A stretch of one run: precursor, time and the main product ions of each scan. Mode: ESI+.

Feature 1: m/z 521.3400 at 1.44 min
485.359 (100), 80.948 (74), 102.091 (64), 184.170 (44), 82.945 (23), 486.360 (11), 302.196 (7), 385.271 (5), 202.106 (5), 497.385 (4)

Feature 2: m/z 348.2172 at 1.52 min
348.217 (100), 80.948 (17), 82.945 (5), 331.153 (1), 90.977 (1)

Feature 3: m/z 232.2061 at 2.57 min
232.206 (100), 187.115 (55), 214.123 (10), 59.061 (10), 188.119 (3), 134.060 (3), 81.070 (3), 95.086 (3), 80.948 (3), 137.133 (2)

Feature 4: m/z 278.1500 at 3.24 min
237.129 (100), 74.097 (18), 238.132 (8), 260.165 (7), 232.879 (5), 75.100 (4), 76.076 (3), 255.140 (3), 149.024 (3)

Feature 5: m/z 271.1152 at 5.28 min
271.115 (100), 80.948 (9), 124.087 (7), 57.070 (7), 82.945 (6), 230.141 (6), 60.045 (5), 225.211 (4), 71.086 (4), 171.030 (4)

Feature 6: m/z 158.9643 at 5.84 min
90.977 (100), 76.928 (18), 59.061 (9), 100.076 (5), 102.092 (4), 99.055 (4), 85.040 (4), 72.081 (3), 64.016 (3), 135.965 (2)

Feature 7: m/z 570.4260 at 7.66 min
80.948 (100), 82.945 (62), 216.923 (28), 258.818 (14), 206.893 (11), 90.977 (11), 472.860 (9), 405.347 (9), 245.212 (8), 52.946 (7)

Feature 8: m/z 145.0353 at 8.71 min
84.960 (100), 122.019 (44), 102.970 (25), 121.966 (15), 120.981 (10), 99.044 (6), 118.968 (4), 56.965 (3), 97.008 (3), 100.112 (3)

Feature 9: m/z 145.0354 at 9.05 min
84.960 (100), 122.019 (52), 102.970 (27), 120.981 (11), 99.044 (11), 121.966 (8), 97.008 (4), 56.965 (4), 71.049 (3), 118.967 (3)

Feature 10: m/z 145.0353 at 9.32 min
84.960 (100), 122.019 (50), 102.970 (25), 120.981 (10), 99.044 (10), 121.966 (5), 56.965 (4), 97.008 (3), 85.963 (3), 127.039 (3)

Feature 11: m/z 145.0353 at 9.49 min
84.960 (100), 122.019 (55), 102.970 (23), 99.044 (10), 120.981 (10), 121.966 (4), 97.008 (4), 56.965 (4), 100.112 (3), 127.039 (2)

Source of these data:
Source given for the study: environmental samples
MS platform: Q Exactive
Study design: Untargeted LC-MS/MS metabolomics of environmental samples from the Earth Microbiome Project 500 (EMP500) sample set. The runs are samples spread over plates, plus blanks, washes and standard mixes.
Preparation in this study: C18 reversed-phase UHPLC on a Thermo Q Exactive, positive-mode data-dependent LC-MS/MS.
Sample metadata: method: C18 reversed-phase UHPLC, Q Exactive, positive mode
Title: EMP 500 Metabolomics
MassIVE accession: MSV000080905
